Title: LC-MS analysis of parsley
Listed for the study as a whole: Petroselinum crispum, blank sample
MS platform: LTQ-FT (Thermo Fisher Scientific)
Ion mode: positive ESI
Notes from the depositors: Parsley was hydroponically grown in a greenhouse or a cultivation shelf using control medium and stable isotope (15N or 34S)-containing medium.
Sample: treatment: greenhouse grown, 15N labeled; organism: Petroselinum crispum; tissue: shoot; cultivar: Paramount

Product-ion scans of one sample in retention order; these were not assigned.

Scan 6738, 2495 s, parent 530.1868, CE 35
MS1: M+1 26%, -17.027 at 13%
(175.0770,4)
(229.2059,29)
(247.0299,100)
(432.9844,7)
(458.7346,7)
(476.1617,4)
(476.9968,30)
(494.1317,12)
(494.8844,30)
(512.2486,9)

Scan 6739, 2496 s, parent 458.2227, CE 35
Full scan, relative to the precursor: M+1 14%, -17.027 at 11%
(145.0446,8)
(162.9225,18)
(191.1505,7)
(219.1195,5)
(221.1205,9)
(279.1895,9)
(292.8562,9)
(296.2895,5)
(311.1519,12)
(319.1360,10)
(320.3778,24)
(321.0598,66)
(338.2415,30)
(339.0482,100)
(414.2708,9)
(440.2640,59)
(441.1961,9)
(448.7541,6)

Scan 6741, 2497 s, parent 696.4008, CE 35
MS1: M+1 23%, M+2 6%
(517.1916,100)

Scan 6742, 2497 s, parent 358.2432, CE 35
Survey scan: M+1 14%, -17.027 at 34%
(341.1387,100)

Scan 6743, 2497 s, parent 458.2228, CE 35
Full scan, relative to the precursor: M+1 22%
(144.9694,5)
(162.8003,23)
(264.7213,6)
(278.9814,15)
(293.3054,5)
(294.2224,7)
(302.7277,5)
(311.2606,8)
(320.1013,14)
(320.9674,100)
(338.3114,37)
(339.0180,98)
(356.0858,4)
(414.3753,5)
(422.4221,4)
(440.1781,31)

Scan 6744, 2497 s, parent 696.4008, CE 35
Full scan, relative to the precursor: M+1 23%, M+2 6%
(517.1533,100)
(518.1509,10)

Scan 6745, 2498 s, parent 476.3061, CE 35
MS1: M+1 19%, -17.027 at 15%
(385.2852,5)
(386.2159,7)
(433.1810,4)
(459.2291,47)
(460.1672,100)

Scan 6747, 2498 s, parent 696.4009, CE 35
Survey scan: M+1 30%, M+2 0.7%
(517.0986,100)

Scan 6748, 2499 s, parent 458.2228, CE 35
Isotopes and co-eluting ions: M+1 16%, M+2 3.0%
(162.9371,14)
(264.8550,9)
(279.2221,10)
(293.2151,7)
(294.3089,5)
(302.9103,8)
(312.3136,5)
(320.1214,9)
(320.8646,88)
(338.2534,5)
(338.9450,100)
(356.0971,5)
(440.3734,31)

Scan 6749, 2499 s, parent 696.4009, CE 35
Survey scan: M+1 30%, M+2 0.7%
(517.1386,100)
(518.2022,5)

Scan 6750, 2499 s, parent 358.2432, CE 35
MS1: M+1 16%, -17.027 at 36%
(312.2794,4)
(340.3783,100)
(341.3310,20)

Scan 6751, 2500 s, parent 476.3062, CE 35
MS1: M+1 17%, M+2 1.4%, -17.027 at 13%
(385.1941,5)
(386.1659,9)
(433.2182,9)
(459.3316,54)
(460.1869,100)

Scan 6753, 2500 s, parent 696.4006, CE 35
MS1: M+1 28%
(517.1545,100)
(518.1208,5)

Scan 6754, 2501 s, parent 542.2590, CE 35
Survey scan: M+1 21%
(295.1647,9)
(327.2237,82)
(345.1009,100)
(362.0677,22)
(362.8613,53)
(365.2342,12)
(366.2203,12)
(379.2248,6)
(411.3954,4)
(523.3073,11)
(524.2826,27)

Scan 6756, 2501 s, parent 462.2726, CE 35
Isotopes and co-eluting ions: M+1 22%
(367.0694,4)
(409.0432,100)

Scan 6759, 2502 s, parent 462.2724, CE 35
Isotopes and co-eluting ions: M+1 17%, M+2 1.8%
(367.0093,4)
(409.0165,100)

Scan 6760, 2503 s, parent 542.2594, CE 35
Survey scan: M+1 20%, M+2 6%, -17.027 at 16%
(295.0956,8)
(327.2172,64)
(344.8658,100)
(361.8221,12)
(362.8007,52)
(365.2114,8)
(366.2574,5)
(523.1979,9)
(524.3209,9)

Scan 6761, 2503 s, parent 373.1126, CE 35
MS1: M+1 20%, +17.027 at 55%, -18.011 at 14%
(109.0521,9)
(161.0414,16)
(247.0815,11)
(252.9731,13)
(257.0930,11)
(275.1161,8)
(313.2371,6)
(315.0846,9)
(318.9421,10)
(326.3111,9)
(327.3346,13)
(329.1974,19)
(337.0071,14)
(341.1538,33)
(345.3647,12)
(355.3133,100)
(356.3964,9)
(364.0836,11)

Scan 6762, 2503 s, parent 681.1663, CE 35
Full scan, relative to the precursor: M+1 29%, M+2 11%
(271.1059,75)
(433.1267,100)
(519.1036,47)
(595.0397,51)
(637.1356,12)
(663.0380,9)

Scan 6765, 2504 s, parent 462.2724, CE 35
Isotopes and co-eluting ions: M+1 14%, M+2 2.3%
(408.9826,100)

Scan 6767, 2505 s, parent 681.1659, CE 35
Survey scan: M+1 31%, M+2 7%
(271.0889,74)
(433.0645,100)
(519.1733,46)
(595.0920,52)
(637.2150,12)
(663.2972,6)

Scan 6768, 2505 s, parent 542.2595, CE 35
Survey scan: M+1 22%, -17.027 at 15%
(295.1036,9)
(327.2418,77)
(344.3073,11)
(345.0216,100)
(361.7453,18)
(362.7001,56)
(365.2554,5)
(379.1823,4)
(411.2521,5)
(523.1616,11)
(524.3680,23)

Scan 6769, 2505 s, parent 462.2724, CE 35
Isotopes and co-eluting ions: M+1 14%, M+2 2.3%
(301.0336,39)
(368.1793,4)
(409.2301,22)
(410.1794,100)

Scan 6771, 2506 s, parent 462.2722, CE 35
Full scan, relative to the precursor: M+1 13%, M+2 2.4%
(301.1832,32)
(368.1356,5)
(410.1420,100)

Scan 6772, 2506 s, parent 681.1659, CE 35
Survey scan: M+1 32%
(271.0944,73)
(433.1396,100)
(519.1379,46)
(595.1097,52)
(637.0904,12)
(663.2415,7)

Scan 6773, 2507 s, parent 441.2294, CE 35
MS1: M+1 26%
(146.9736,14)
(205.0197,100)
(219.1036,6)
(277.2186,16)
(295.2061,47)
(423.3730,33)

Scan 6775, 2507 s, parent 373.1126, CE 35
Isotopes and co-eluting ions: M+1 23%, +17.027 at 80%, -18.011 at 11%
(119.0795,17)
(135.0919,22)
(150.9908,13)
(155.1895,18)
(175.1765,17)
(178.8699,14)
(191.0673,33)
(197.0218,24)
(217.1277,14)
(283.1407,17)
(288.1608,16)
(300.0674,14)
(313.3035,16)
(327.1323,58)
(343.2019,31)
(345.1269,75)
(355.4277,100)
(370.9592,16)

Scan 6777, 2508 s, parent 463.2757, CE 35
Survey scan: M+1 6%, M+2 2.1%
(301.0308,13)
(409.4263,26)
(410.1684,100)

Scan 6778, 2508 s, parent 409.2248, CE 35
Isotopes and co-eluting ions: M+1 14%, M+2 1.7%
(146.9728,100)
(188.9714,5)
(191.0083,73)
(235.0000,21)
(278.6923,11)
(321.0008,12)
(364.8883,6)
(367.0536,21)
(391.0259,5)
(395.3540,4)

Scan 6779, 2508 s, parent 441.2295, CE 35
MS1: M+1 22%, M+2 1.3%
(147.0453,15)
(205.0163,100)
(219.0180,5)
(277.2122,16)
(295.1964,49)
(423.2993,34)

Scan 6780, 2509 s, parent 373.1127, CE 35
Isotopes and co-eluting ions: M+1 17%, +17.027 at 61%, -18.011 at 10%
(163.0050,10)
(178.9688,11)
(182.9947,10)
(210.1833,15)
(211.1098,38)
(221.1301,11)
(242.2604,10)
(267.1741,12)
(281.1207,9)
(287.3600,16)
(309.2739,12)
(330.1486,19)
(337.2812,23)
(341.2740,11)
(345.1631,12)
(354.3924,77)
(355.2937,100)
(364.1647,19)

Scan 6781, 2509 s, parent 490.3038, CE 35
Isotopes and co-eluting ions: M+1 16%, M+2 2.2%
(146.9347,11)
(191.0284,14)
(235.0049,4)
(278.9911,7)
(366.8953,9)
(409.0222,100)

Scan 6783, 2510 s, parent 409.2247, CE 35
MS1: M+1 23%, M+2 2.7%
(145.0091,6)
(147.0250,100)
(189.1326,5)
(190.9940,76)
(235.1205,18)
(278.9718,17)
(281.0948,7)
(320.9836,6)
(367.1021,27)
(391.2193,4)

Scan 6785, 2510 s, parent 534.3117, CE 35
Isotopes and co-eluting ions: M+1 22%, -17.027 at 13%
(499.1066,9)
(517.1494,100)

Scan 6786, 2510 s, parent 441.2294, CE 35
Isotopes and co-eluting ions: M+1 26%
(146.9573,14)
(205.0764,100)
(219.0709,6)
(277.1963,13)
(295.2155,54)
(423.2578,35)

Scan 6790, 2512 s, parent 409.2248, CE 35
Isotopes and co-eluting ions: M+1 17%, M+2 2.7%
(146.9688,92)
(189.0759,5)
(191.0051,100)
(235.0363,23)
(278.8829,21)
(366.2964,5)
(366.8995,27)

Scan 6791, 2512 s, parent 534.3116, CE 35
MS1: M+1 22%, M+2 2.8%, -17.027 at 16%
(499.1613,9)
(517.0993,100)

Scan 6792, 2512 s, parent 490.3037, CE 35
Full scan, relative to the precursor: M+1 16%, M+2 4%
(147.0321,12)
(191.0012,13)
(235.1100,5)
(278.9959,7)
(367.0457,11)
(408.9915,100)

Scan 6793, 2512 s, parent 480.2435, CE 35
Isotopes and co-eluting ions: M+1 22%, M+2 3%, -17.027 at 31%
(300.3102,19)
(302.0170,13)
(311.2043,15)
(318.2249,23)
(350.2742,12)
(372.0237,12)
(383.1589,12)
(419.1252,12)
(434.0984,21)
(437.0853,18)
(438.8913,13)
(450.7587,21)
(453.3497,20)
(454.6698,31)
(461.9438,100)
(462.6664,33)
(463.9373,13)
(465.3368,31)

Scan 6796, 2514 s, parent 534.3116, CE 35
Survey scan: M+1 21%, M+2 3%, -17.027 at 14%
(499.1862,9)
(517.1533,100)

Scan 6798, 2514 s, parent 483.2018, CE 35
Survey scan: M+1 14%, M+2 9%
(465.1847,100)

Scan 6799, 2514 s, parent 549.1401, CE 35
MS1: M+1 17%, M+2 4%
(177.9978,10)
(179.0770,10)
(210.9881,95)
(213.1491,5)
(282.7172,4)
(300.1669,5)
(301.1414,100)
(415.1116,4)
(459.1302,36)
(463.1547,31)
(487.0195,5)
(503.1889,8)
(505.2163,8)
(513.2188,5)
(531.0432,19)

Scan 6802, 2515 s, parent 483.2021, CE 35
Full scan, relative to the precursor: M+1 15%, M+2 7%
(465.2510,100)

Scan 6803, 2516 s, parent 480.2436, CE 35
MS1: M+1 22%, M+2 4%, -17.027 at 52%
(446.1411,7)
(447.1250,9)
(464.3377,32)
(465.3238,100)

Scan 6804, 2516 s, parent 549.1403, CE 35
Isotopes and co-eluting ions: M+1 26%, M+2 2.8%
(178.0401,9)
(178.9855,9)
(211.0547,89)
(212.9335,6)
(301.0638,100)
(415.1566,5)
(459.0886,32)
(463.2085,23)
(487.2275,4)
(503.1629,7)
(505.2118,9)
(513.1893,4)
(530.5466,5)
(531.1995,15)

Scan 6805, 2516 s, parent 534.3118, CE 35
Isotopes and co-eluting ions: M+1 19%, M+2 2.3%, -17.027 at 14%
(500.2531,8)
(517.3826,17)
(518.2040,100)

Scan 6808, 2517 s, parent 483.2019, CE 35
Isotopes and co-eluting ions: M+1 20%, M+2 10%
(335.1149,4)
(465.3507,100)

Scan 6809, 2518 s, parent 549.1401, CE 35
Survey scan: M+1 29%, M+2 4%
(177.0497,4)
(178.0927,9)
(178.9688,11)
(211.0274,84)
(213.0892,6)
(300.9761,100)
(415.0891,5)
(459.1151,34)
(463.2378,27)
(487.2000,5)
(503.1879,7)
(505.1595,13)
(513.1180,6)
(530.6010,6)
(531.2443,14)

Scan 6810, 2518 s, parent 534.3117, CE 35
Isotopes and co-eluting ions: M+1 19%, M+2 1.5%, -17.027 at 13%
(500.1241,9)
(517.3257,38)
(518.3029,100)

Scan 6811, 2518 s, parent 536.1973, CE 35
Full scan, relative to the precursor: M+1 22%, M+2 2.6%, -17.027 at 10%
(347.0148,5)
(500.1450,10)
(501.1786,5)
(517.6974,39)
(518.3077,100)
(519.2056,52)

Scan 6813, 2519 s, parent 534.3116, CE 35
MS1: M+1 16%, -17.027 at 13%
(500.2639,9)
(517.3736,29)
(518.1548,100)

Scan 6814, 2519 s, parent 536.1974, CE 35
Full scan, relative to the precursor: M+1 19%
(500.1718,8)
(518.1227,100)
(519.1890,28)

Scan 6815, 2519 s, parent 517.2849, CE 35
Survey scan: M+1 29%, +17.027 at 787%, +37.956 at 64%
(177.0966,20)
(191.0370,18)
(207.0751,11)
(221.0522,12)
(235.0732,33)
(264.8513,12)
(279.0268,22)
(307.0057,8)
(309.1242,11)
(323.1315,28)
(367.0872,21)
(385.1910,11)
(411.1097,16)
(415.1274,11)
(429.1860,19)
(471.2291,21)
(473.2827,20)
(499.1107,100)

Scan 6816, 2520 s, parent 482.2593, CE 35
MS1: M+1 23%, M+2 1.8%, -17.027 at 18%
(321.1595,5)
(335.1827,7)
(349.1991,6)
(407.9981,8)
(447.0492,6)
(465.2748,100)

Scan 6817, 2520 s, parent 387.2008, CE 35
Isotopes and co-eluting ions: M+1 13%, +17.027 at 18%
(134.9144,15)
(153.0021,11)
(162.9995,18)
(181.0941,18)
(246.8547,9)
(299.0688,15)
(301.3279,12)
(314.3561,100)
(315.2892,12)
(325.2459,20)
(341.3274,56)
(342.6643,32)
(343.2774,67)
(355.0366,18)
(359.0534,13)
(368.6775,30)
(369.3292,64)
(370.0664,22)

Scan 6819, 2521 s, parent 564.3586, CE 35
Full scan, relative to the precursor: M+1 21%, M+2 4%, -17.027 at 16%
(547.2310,100)

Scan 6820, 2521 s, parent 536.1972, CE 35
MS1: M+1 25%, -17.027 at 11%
(347.0388,9)
(500.0192,9)
(517.6107,31)
(518.2659,100)
(519.2351,56)

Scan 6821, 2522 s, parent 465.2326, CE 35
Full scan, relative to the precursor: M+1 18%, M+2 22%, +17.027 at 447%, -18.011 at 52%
(298.8429,4)
(303.0958,22)
(410.0024,8)
(411.0996,25)
(412.1065,100)
(421.0706,5)
(429.2979,7)
(447.0887,33)
(448.7132,6)
(455.9955,5)

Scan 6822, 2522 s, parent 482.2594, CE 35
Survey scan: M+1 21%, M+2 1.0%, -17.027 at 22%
(321.1143,7)
(335.1378,6)
(349.0081,5)
(408.3371,5)
(465.2198,100)

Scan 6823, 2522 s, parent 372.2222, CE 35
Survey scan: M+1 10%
(308.9905,8)
(355.0785,100)

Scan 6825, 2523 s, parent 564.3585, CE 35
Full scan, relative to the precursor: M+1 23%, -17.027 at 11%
(547.2136,100)

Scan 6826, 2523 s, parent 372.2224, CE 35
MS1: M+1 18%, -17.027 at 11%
(309.0387,8)
(355.1361,100)

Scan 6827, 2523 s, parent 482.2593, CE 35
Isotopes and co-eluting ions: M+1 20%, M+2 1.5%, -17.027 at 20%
(321.1542,8)
(335.1710,9)
(348.8194,7)
(351.2845,9)
(353.3661,5)
(408.2591,5)
(447.2305,4)
(465.2210,100)
(466.3669,7)
(474.3656,6)

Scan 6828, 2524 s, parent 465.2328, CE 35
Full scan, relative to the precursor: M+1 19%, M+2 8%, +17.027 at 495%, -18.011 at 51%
(274.9195,7)
(287.1995,12)
(299.1492,5)
(303.0953,42)
(315.1285,6)
(315.8750,5)
(363.1750,4)
(383.4493,6)
(387.2476,4)
(409.8952,5)
(410.9861,12)
(412.1263,100)
(429.0830,7)
(447.1561,47)

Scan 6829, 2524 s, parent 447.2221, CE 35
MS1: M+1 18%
(193.0497,8)
(217.0360,11)
(248.9729,11)
(267.1137,34)
(278.9458,8)
(285.2102,35)
(289.0075,8)
(296.2755,12)
(357.0802,8)
(366.3315,11)
(371.7982,10)
(373.1645,9)
(401.1662,30)
(403.2157,13)
(411.0459,16)
(419.2697,10)
(429.0782,100)
(430.1767,15)

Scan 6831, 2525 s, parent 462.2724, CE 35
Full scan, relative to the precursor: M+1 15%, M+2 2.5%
(409.0254,100)

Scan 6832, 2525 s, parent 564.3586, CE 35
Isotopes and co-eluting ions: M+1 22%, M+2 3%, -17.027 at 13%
(547.2631,100)

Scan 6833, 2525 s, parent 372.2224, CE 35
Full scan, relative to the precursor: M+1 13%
(308.8698,10)
(355.1232,100)

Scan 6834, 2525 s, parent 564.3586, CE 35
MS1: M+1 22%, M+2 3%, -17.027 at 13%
(547.1437,100)
(548.2885,6)

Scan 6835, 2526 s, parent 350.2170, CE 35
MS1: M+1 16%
(152.9725,41)
(193.1749,13)
(201.1385,41)
(210.1424,28)
(216.0296,11)
(262.8126,26)
(271.0444,38)
(287.9536,22)
(289.0905,62)
(290.1272,19)
(291.2596,12)
(303.1060,19)
(308.1831,16)
(318.3569,16)
(322.1768,14)
(332.2664,100)
(334.8176,30)
(336.0235,36)

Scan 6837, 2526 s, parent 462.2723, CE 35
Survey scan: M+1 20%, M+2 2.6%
(366.9260,4)
(408.4692,10)
(409.0817,100)
(426.8374,6)

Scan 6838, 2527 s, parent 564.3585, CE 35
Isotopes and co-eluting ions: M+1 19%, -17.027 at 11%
(547.2228,100)
(548.1899,15)

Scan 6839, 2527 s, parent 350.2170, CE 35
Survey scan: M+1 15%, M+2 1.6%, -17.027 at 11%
(124.1277,33)
(185.9013,43)
(203.1921,33)
(225.2050,62)
(245.9597,34)
(262.3097,35)
(290.7159,36)
(305.9233,100)
(308.0356,61)
(312.1431,37)
(314.0865,85)
(319.8918,80)
(321.9662,41)
(326.7101,63)
(331.2593,28)
(332.3384,62)
(333.3578,62)
(340.8261,67)

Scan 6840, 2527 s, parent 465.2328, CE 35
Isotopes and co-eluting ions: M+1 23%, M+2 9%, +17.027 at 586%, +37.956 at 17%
(201.0519,6)
(275.2227,15)
(286.9794,7)
(295.2119,5)
(303.1729,84)
(307.1326,7)
(309.1383,8)
(315.9534,5)
(317.2352,5)
(333.1360,7)
(410.0603,6)
(411.4162,31)
(412.1743,87)
(417.3846,6)
(421.3084,7)
(429.3252,27)
(447.1501,100)
(456.3314,13)
